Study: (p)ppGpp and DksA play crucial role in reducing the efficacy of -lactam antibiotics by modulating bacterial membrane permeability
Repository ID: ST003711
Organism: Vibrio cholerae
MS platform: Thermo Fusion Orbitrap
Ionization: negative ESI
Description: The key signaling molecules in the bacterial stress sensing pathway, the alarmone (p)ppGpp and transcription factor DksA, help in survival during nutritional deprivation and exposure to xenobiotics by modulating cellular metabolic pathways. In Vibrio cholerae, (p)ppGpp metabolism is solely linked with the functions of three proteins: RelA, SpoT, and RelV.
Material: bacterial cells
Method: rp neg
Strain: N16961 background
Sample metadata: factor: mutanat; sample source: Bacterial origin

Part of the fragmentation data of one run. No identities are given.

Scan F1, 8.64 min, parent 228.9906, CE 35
| m/z | rel. int. |
|---|---|
| 92.995 | 100 |
| 112.985 | 74 |
| 68.995 | 71 |
| 92.928 | 52 |
| 108.990 | 33 |
| 228.990 | 32 |
| 132.981 | 30 |
| 149.990 | 30 |
| 149.982 | 26 |
| 160.977 | 24 |
| 70.002 | 20 |
| 164.142 | 20 |
| 50.979 | 19 |
| 149.975 | 19 |
| 153.079 | 19 |
| 134.156 | 19 |
| 160.876 | 17 |

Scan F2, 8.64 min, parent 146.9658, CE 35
| m/z | rel. int. |
|---|---|
| 61.988 | 100 |

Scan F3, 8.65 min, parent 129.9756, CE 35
| m/z | rel. int. |
|---|---|
| 61.988 | 100 |

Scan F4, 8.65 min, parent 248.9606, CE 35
| m/z | rel. int. |
|---|---|
| 112.985 | 100 |
| 92.920 | 5 |
| 136.909 | 4 |
| 151.900 | 3 |
| 118.992 | 3 |
| 191.830 | 3 |
| 161.000 | 3 |
| 157.119 | 2 |

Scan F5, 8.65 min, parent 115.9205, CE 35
| m/z | rel. int. |
|---|---|
| 99.925 | 100 |
| 115.920 | 55 |
| 69.988 | 15 |
| 53.947 | 12 |

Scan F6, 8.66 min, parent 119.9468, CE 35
| m/z | rel. int. |
|---|---|
| 61.988 | 100 |
| 106.668 | 5 |
| 91.715 | 4 |
| 112.033 | 4 |
| 54.772 | 4 |
| 53.479 | 4 |
| 78.189 | 4 |

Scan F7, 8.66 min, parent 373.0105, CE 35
| m/z | rel. int. |
|---|---|
| 228.989 | 100 |
| 248.995 | 83 |
| 269.002 | 35 |
| 61.988 | 12 |
| 289.008 | 10 |
| 174.956 | 9 |
| 146.961 | 7 |
| 178.992 | 7 |
| 312.991 | 6 |
| 272.980 | 6 |
| 304.914 | 5 |
| 77.906 | 5 |
| 198.998 | 5 |
| 91.013 | 5 |
| 223.956 | 5 |
| 72.968 | 4 |
| 146.886 | 4 |
| 51.923 | 4 |
| 169.136 | 4 |
| 191.947 | 4 |
| 85.980 | 4 |
| 61.047 | 4 |

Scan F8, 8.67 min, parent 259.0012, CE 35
| m/z | rel. int. |
|---|---|
| 154.992 | 100 |
| 174.998 | 92 |
| 102.949 | 54 |
| 146.938 | 50 |
| 61.988 | 30 |
| 200.257 | 10 |
| 191.946 | 10 |
| 104.973 | 9 |
| 82.948 | 9 |

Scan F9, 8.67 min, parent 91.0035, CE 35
| m/z | rel. int. |
|---|---|
| 65.559 | 100 |
| 71.676 | 98 |
| 52.179 | 96 |
| 51.746 | 92 |
| 82.411 | 90 |
| 53.223 | 84 |

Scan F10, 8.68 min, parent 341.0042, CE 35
| m/z | rel. int. |
|---|---|
| 216.989 | 100 |
| 236.995 | 69 |
| 257.001 | 20 |
| 61.988 | 18 |
| 280.986 | 6 |
| 232.985 | 4 |
| 166.992 | 4 |
| 119.946 | 4 |
| 230.986 | 3 |
| 214.994 | 3 |
| 205.219 | 3 |
| 260.980 | 3 |
| 164.997 | 3 |
| 53.993 | 3 |
| 114.949 | 3 |

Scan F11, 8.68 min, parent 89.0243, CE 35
| m/z | rel. int. |
|---|---|
| 89.024 | 100 |
| 61.920 | 25 |
| 59.198 | 23 |

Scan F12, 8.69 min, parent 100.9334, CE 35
| m/z | rel. int. |
|---|---|
| 80.215 | 100 |
| 50.191 | 99 |
| 55.989 | 97 |
| 73.186 | 90 |
| 50.086 | 90 |

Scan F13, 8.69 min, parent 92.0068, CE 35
| m/z | rel. int. |
|---|---|
| 52.136 | 100 |
| 72.473 | 80 |
| 51.787 | 79 |
| 66.009 | 73 |

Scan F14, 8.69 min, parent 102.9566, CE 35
| m/z | rel. int. |
|---|---|
| 95.482 | 100 |
| 51.291 | 84 |
| 66.946 | 79 |
| 90.398 | 78 |

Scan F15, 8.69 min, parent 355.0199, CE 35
| m/z | rel. int. |
|---|---|
| 231.005 | 100 |
| 210.998 | 98 |
| 204.989 | 86 |
| 190.992 | 60 |
| 251.011 | 41 |
| 61.988 | 23 |
| 270.982 | 22 |
| 224.995 | 14 |
| 288.993 | 12 |
| 220.984 | 11 |
| 274.995 | 11 |
| 248.980 | 11 |
| 116.995 | 10 |
| 140.995 | 9 |
| 102.872 | 9 |
| 173.115 | 9 |
| 175.175 | 8 |
| 110.899 | 8 |
| 168.928 | 8 |
| 115.115 | 8 |
| 132.892 | 8 |
| 182.987 | 8 |

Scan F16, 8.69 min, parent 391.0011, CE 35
| m/z | rel. int. |
|---|---|
| 266.986 | 100 |
| 216.989 | 39 |
| 286.993 | 29 |
| 119.947 | 22 |
| 61.988 | 15 |
| 102.956 | 10 |
| 306.998 | 9 |
| 129.975 | 8 |
| 287.009 | 6 |
| 202.994 | 5 |
| 382.664 | 5 |
| 309.813 | 4 |
| 235.746 | 4 |
| 80.908 | 3 |

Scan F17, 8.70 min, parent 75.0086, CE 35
| m/z | rel. int. |
|---|---|
| 75.008 | 100 |
| 66.724 | 31 |
| 50.878 | 30 |
| 65.295 | 29 |
| 59.527 | 27 |

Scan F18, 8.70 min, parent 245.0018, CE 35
| m/z | rel. int. |
|---|---|
| 180.989 | 100 |
| 204.989 | 82 |
| 61.988 | 47 |
| 112.122 | 32 |
| 73.043 | 21 |
| 76.955 | 18 |

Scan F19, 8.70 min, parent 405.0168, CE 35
| m/z | rel. int. |
|---|---|
| 240.989 | 100 |
| 260.995 | 66 |
| 281.002 | 46 |
| 61.988 | 18 |
| 301.008 | 16 |
| 254.986 | 12 |
| 278.931 | 9 |
| 93.946 | 8 |
| 123.967 | 7 |
| 56.934 | 7 |
| 216.808 | 7 |

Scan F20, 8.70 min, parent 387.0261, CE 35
| m/z | rel. int. |
|---|---|
| 222.999 | 100 |
| 243.005 | 87 |
| 263.011 | 79 |
| 282.981 | 61 |
| 216.989 | 59 |
| 202.992 | 44 |
| 61.988 | 36 |
| 283.017 | 30 |
| 136.894 | 28 |
| 254.986 | 23 |
| 154.992 | 18 |
| 302.986 | 17 |
| 232.984 | 17 |
| 149.988 | 16 |
| 53.937 | 14 |
| 150.010 | 13 |
| 150.017 | 13 |
| 311.306 | 13 |
| 319.287 | 12 |
| 235.846 | 12 |
| 130.938 | 12 |
| 236.996 | 12 |

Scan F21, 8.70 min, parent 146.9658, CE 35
| m/z | rel. int. |
|---|---|
| 61.988 | 100 |

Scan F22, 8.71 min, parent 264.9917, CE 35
| m/z | rel. int. |
|---|---|
| 68.995 | 100 |
| 112.985 | 78 |
| 61.988 | 12 |
| 130.992 | 6 |
| 219.845 | 3 |
| 144.991 | 2 |
| 194.989 | 2 |

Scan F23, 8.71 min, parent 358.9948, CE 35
| m/z | rel. int. |
|---|---|
| 254.986 | 100 |
| 274.992 | 18 |
| 92.995 | 8 |
| 61.988 | 6 |
| 232.984 | 5 |
| 170.987 | 5 |
| 204.989 | 5 |
| 278.987 | 3 |
| 318.982 | 3 |
| 294.998 | 3 |
| 166.992 | 3 |
| 331.798 | 2 |
| 154.898 | 2 |

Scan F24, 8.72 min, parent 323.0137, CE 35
| m/z | rel. int. |
|---|---|
| 192.989 | 100 |
| 198.998 | 75 |
| 178.992 | 63 |
| 61.988 | 63 |
| 219.005 | 62 |
| 119.947 | 45 |
| 130.992 | 38 |
| 239.011 | 19 |
| 92.995 | 17 |
| 194.987 | 13 |
| 102.956 | 12 |
| 129.975 | 11 |
| 216.989 | 11 |
| 230.986 | 11 |
| 258.980 | 10 |
| 55.067 | 9 |
| 282.982 | 9 |
| 100.909 | 9 |

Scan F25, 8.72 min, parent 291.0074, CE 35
| m/z | rel. int. |
|---|---|
| 186.998 | 100 |
| 166.992 | 53 |
| 116.995 | 33 |
| 207.005 | 31 |
| 180.989 | 17 |
| 61.988 | 13 |
| 230.988 | 11 |
| 201.042 | 10 |
| 267.293 | 10 |
| 100.050 | 10 |
| 218.995 | 9 |

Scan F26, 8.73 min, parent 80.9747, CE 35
| m/z | rel. int. |
|---|---|
| 52.396 | 100 |
| 59.470 | 97 |
| 56.632 | 96 |
| 51.645 | 91 |
| 78.441 | 91 |
| 60.354 | 86 |
| 68.994 | 84 |
| 73.402 | 79 |
| 73.226 | 77 |
| 65.539 | 77 |

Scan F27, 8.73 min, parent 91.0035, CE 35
| m/z | rel. int. |
|---|---|
| 53.159 | 100 |
| 55.362 | 83 |
| 57.346 | 81 |

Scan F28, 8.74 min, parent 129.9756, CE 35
| m/z | rel. int. |
|---|---|
| 61.988 | 100 |

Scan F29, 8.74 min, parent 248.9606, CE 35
| m/z | rel. int. |
|---|---|
| 112.985 | 100 |
| 136.909 | 4 |
| 92.920 | 3 |
| 79.000 | 3 |
| 120.088 | 3 |
| 116.996 | 3 |
| 140.995 | 3 |
| 118.992 | 3 |
| 168.990 | 2 |
| 216.830 | 2 |

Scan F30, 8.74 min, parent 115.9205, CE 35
| m/z | rel. int. |
|---|---|
| 99.925 | 100 |
| 115.920 | 83 |
| 74.053 | 12 |
| 70.093 | 11 |

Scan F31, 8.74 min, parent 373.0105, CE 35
| m/z | rel. int. |
|---|---|
| 228.989 | 100 |
| 248.995 | 91 |
| 269.002 | 38 |
| 178.992 | 10 |
| 289.009 | 9 |
| 61.988 | 9 |
| 174.956 | 8 |
| 198.998 | 6 |
| 206.987 | 4 |
| 272.978 | 4 |
| 264.991 | 4 |
| 207.108 | 3 |
| 203.774 | 3 |
| 124.883 | 3 |
| 270.905 | 3 |
| 223.917 | 3 |
| 139.102 | 3 |
| 62.057 | 3 |

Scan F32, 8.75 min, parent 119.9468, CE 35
| m/z | rel. int. |
|---|---|
| 61.988 | 100 |
| 52.709 | 4 |
| 81.974 | 4 |
| 63.113 | 4 |
| 111.643 | 4 |
| 52.558 | 4 |
| 65.729 | 4 |
| 79.666 | 3 |

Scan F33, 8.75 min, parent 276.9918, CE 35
| m/z | rel. int. |
|---|---|
| 192.989 | 100 |
| 61.988 | 12 |
| 208.936 | 10 |
| 216.988 | 8 |
| 200.996 | 8 |
| 234.257 | 7 |
| 91.902 | 7 |
| 209.080 | 7 |
| 226.018 | 7 |

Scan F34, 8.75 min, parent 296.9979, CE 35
| m/z | rel. int. |
|---|---|
| 68.995 | 100 |
| 112.985 | 91 |
| 183.012 | 36 |
| 92.928 | 14 |
| 142.992 | 11 |
| 144.991 | 8 |
| 162.998 | 7 |
| 132.981 | 6 |
| 160.975 | 5 |
| 92.995 | 4 |
| 276.992 | 4 |
| 222.000 | 4 |
| 184.019 | 4 |
| 102.956 | 4 |
| 86.105 | 3 |
| 226.995 | 3 |
| 116.995 | 3 |

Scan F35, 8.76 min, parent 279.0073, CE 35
| m/z | rel. int. |
|---|---|
| 112.985 | 100 |
| 68.995 | 95 |
| 130.992 | 82 |
| 145.008 | 10 |
| 114.122 | 8 |
| 218.256 | 8 |

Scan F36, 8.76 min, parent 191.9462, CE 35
| m/z | rel. int. |
|---|---|
| 61.988 | 100 |
| 149.988 | 12 |
| 55.934 | 9 |
| 74.002 | 9 |
| 180.898 | 8 |
| 158.911 | 8 |

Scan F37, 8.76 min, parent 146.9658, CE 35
| m/z | rel. int. |
|---|---|
| 61.988 | 100 |

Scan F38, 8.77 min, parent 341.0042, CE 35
| m/z | rel. int. |
|---|---|
| 216.989 | 100 |
| 236.995 | 77 |
| 257.001 | 22 |
| 61.988 | 20 |
| 232.984 | 10 |
| 280.985 | 7 |
| 166.992 | 7 |
| 214.993 | 6 |
| 217.993 | 5 |
| 146.965 | 5 |
| 194.987 | 4 |
| 230.986 | 4 |
| 237.999 | 3 |
| 234.749 | 3 |
| 204.989 | 3 |

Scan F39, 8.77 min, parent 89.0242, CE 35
| m/z | rel. int. |
|---|---|
| 89.024 | 100 |
| 59.014 | 18 |
| 51.162 | 16 |
| 74.812 | 16 |
| 63.281 | 15 |
| 69.541 | 14 |

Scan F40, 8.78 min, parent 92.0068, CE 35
| m/z | rel. int. |
|---|---|
| 71.006 | 100 |
| 58.914 | 98 |
| 67.033 | 93 |
| 79.020 | 87 |

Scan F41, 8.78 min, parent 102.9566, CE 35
| m/z | rel. int. |
|---|---|
| 90.716 | 100 |
| 59.013 | 99 |
| 80.704 | 96 |
| 50.546 | 93 |
| 83.543 | 93 |
| 55.303 | 88 |
| 54.517 | 84 |
| 60.508 | 81 |

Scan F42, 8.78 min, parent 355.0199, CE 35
| m/z | rel. int. |
|---|---|
| 210.998 | 100 |
| 231.005 | 100 |
| 204.989 | 87 |
| 190.992 | 80 |
| 251.012 | 42 |
| 61.988 | 27 |
| 220.984 | 25 |
| 270.981 | 18 |
| 150.946 | 17 |
| 154.992 | 17 |
| 268.986 | 15 |
| 224.995 | 12 |
| 248.979 | 10 |
| 179.160 | 9 |
| 186.807 | 9 |
| 180.189 | 9 |
| 67.001 | 9 |
| 116.090 | 8 |

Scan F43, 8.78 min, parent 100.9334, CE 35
| m/z | rel. int. |
|---|---|
| 54.026 | 100 |
| 67.383 | 91 |
| 72.542 | 90 |
| 94.217 | 89 |
| 68.257 | 83 |
| 67.532 | 81 |
| 77.245 | 81 |
| 65.447 | 78 |
| 74.572 | 75 |

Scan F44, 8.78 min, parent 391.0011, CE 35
| m/z | rel. int. |
|---|---|
| 266.986 | 100 |
| 216.989 | 39 |
| 286.992 | 33 |
| 119.947 | 14 |
| 306.998 | 12 |
| 61.988 | 10 |
| 102.956 | 5 |
| 200.964 | 3 |
| 178.992 | 3 |
| 327.127 | 3 |
| 112.985 | 3 |
| 288.235 | 3 |
| 83.017 | 3 |
| 224.054 | 2 |

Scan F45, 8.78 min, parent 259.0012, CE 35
| m/z | rel. int. |
|---|---|
| 102.949 | 100 |
| 154.992 | 93 |
| 146.938 | 70 |
| 61.988 | 60 |
| 174.998 | 51 |
| 58.959 | 25 |
| 187.097 | 13 |
| 88.038 | 13 |

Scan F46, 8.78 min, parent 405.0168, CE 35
| m/z | rel. int. |
|---|---|
| 240.989 | 100 |
| 260.995 | 78 |
| 281.002 | 55 |
| 301.008 | 25 |
| 61.988 | 24 |
| 254.986 | 18 |
| 241.993 | 8 |
| 256.985 | 7 |
| 204.989 | 7 |
| 190.991 | 7 |
| 128.876 | 6 |
| 389.774 | 6 |
| 302.984 | 5 |
| 260.075 | 5 |
| 253.835 | 5 |
| 200.160 | 5 |
| 65.999 | 5 |
| 63.913 | 5 |

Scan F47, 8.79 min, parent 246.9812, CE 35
| m/z | rel. int. |
|---|---|
| 130.992 | 100 |
| 180.989 | 22 |
| 246.981 | 21 |
| 92.995 | 12 |
| 118.992 | 9 |
| 176.997 | 8 |
| 150.953 | 7 |
| 80.030 | 6 |

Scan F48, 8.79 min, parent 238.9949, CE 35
| m/z | rel. int. |
|---|---|
| 102.956 | 100 |
| 154.992 | 43 |
| 170.987 | 34 |
| 132.990 | 28 |
| 218.988 | 17 |
| 108.990 | 16 |
| 92.995 | 15 |
| 174.998 | 15 |
| 198.982 | 12 |
| 61.923 | 10 |
| 120.120 | 10 |
| 104.065 | 10 |
| 52.062 | 10 |
| 72.060 | 9 |

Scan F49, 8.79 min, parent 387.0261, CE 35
| m/z | rel. int. |
|---|---|
| 222.999 | 100 |
| 216.989 | 82 |
| 243.005 | 63 |
| 263.011 | 58 |
| 282.981 | 52 |
| 61.988 | 39 |
| 202.992 | 34 |
| 283.017 | 29 |
| 254.986 | 23 |
| 236.995 | 17 |
| 232.984 | 16 |
| 192.989 | 15 |
| 302.987 | 14 |
| 341.109 | 14 |
| 166.992 | 12 |
| 136.894 | 11 |
| 280.986 | 11 |
| 163.882 | 10 |
| 54.908 | 9 |
| 104.928 | 8 |
| 76.882 | 7 |

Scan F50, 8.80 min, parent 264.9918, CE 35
| m/z | rel. int. |
|---|---|
| 68.995 | 100 |
| 112.985 | 82 |
| 130.992 | 32 |
| 61.988 | 19 |
| 194.988 | 9 |
| 96.960 | 5 |
| 219.845 | 5 |
| 129.975 | 3 |
| 193.144 | 2 |
| 144.991 | 2 |

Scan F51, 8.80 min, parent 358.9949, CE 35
| m/z | rel. int. |
|---|---|
| 254.986 | 100 |
| 274.992 | 19 |
| 92.995 | 9 |
| 61.988 | 7 |
| 204.989 | 6 |
| 223.095 | 6 |
| 298.976 | 4 |
| 278.987 | 3 |
| 73.999 | 2 |
| 232.985 | 2 |
| 270.981 | 2 |
| 164.927 | 2 |
| 264.975 | 2 |

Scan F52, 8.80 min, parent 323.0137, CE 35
| m/z | rel. int. |
|---|---|
| 192.989 | 100 |
| 178.992 | 98 |
| 119.947 | 96 |
| 198.998 | 95 |
| 61.988 | 78 |
| 219.005 | 57 |
| 239.011 | 31 |
| 282.981 | 31 |
| 130.992 | 27 |
| 102.956 | 27 |
| 197.003 | 19 |
| 129.975 | 18 |
| 216.989 | 17 |
| 242.753 | 14 |
| 246.736 | 14 |
| 275.066 | 14 |
| 179.054 | 13 |
| 50.921 | 13 |
| 60.965 | 13 |

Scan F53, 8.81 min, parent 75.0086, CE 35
| m/z | rel. int. |
|---|---|
| 75.008 | 100 |
| 63.774 | 34 |
| 57.029 | 25 |
| 51.013 | 24 |
| 65.673 | 24 |

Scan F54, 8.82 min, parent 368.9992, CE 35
| m/z | rel. int. |
|---|---|
| 216.989 | 100 |
| 264.990 | 96 |
| 244.984 | 89 |
| 164.927 | 79 |
| 178.992 | 67 |
| 205.007 | 40 |
| 61.988 | 34 |
| 174.956 | 28 |
| 198.998 | 27 |
| 225.014 | 27 |
| 194.987 | 25 |
| 284.996 | 25 |
| 245.020 | 22 |
| 136.932 | 20 |
| 185.002 | 20 |
| 262.994 | 17 |
| 242.988 | 17 |
| 288.989 | 16 |
| 266.912 | 15 |
| 208.030 | 14 |
| 56.038 | 14 |
| 219.920 | 14 |

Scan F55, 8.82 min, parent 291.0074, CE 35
| m/z | rel. int. |
|---|---|
| 186.998 | 100 |
| 207.005 | 57 |
| 166.992 | 56 |
| 116.995 | 39 |
| 223.095 | 16 |
| 61.988 | 16 |
| 204.989 | 12 |
| 180.989 | 12 |
| 197.133 | 9 |
| 96.991 | 9 |
| 245.162 | 9 |

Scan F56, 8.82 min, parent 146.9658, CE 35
| m/z | rel. int. |
|---|---|
| 61.988 | 100 |

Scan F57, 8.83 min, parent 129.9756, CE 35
| m/z | rel. int. |
|---|---|
| 61.988 | 100 |

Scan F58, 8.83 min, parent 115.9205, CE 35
| m/z | rel. int. |
|---|---|
| 99.925 | 100 |
| 115.920 | 63 |
| 113.085 | 14 |
| 54.025 | 11 |

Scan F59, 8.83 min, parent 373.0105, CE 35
| m/z | rel. int. |
|---|---|
| 228.989 | 100 |
| 248.995 | 90 |
| 269.002 | 37 |
| 61.988 | 8 |
| 242.987 | 7 |
| 289.008 | 7 |
| 312.992 | 6 |
| 178.992 | 5 |
| 292.985 | 5 |
| 247.000 | 4 |
| 174.956 | 4 |
| 146.960 | 4 |
| 198.999 | 4 |
| 272.979 | 4 |
| 229.993 | 4 |
| 220.984 | 3 |
| 127.882 | 3 |
| 92.995 | 3 |
| 216.988 | 3 |
| 219.986 | 3 |
| 264.991 | 3 |
| 160.109 | 3 |

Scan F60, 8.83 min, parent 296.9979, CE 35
| m/z | rel. int. |
|---|---|
| 183.012 | 100 |
| 68.995 | 91 |
| 112.985 | 81 |
| 92.927 | 34 |
| 92.995 | 16 |
| 102.956 | 14 |
| 144.991 | 11 |
| 160.975 | 10 |
| 79.097 | 10 |
| 188.997 | 10 |
| 193.006 | 10 |
| 184.020 | 9 |
| 192.991 | 9 |
| 230.988 | 8 |
| 132.981 | 8 |

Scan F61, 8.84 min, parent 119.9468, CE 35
| m/z | rel. int. |
|---|---|
| 61.988 | 100 |
| 70.929 | 4 |
| 56.031 | 4 |
| 84.928 | 4 |

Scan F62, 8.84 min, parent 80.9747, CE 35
| m/z | rel. int. |
|---|---|
| 69.907 | 100 |
| 57.803 | 83 |

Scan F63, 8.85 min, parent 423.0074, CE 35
| m/z | rel. int. |
|---|---|
| 278.986 | 100 |
| 298.992 | 57 |
| 318.999 | 27 |
| 248.996 | 13 |
| 228.989 | 9 |
| 339.005 | 8 |
| 61.988 | 7 |
| 175.798 | 5 |
| 81.029 | 5 |
| 65.079 | 5 |
| 254.985 | 5 |
| 244.986 | 5 |
| 256.984 | 5 |
| 116.995 | 5 |
| 145.183 | 4 |
| 324.807 | 4 |
| 112.986 | 4 |
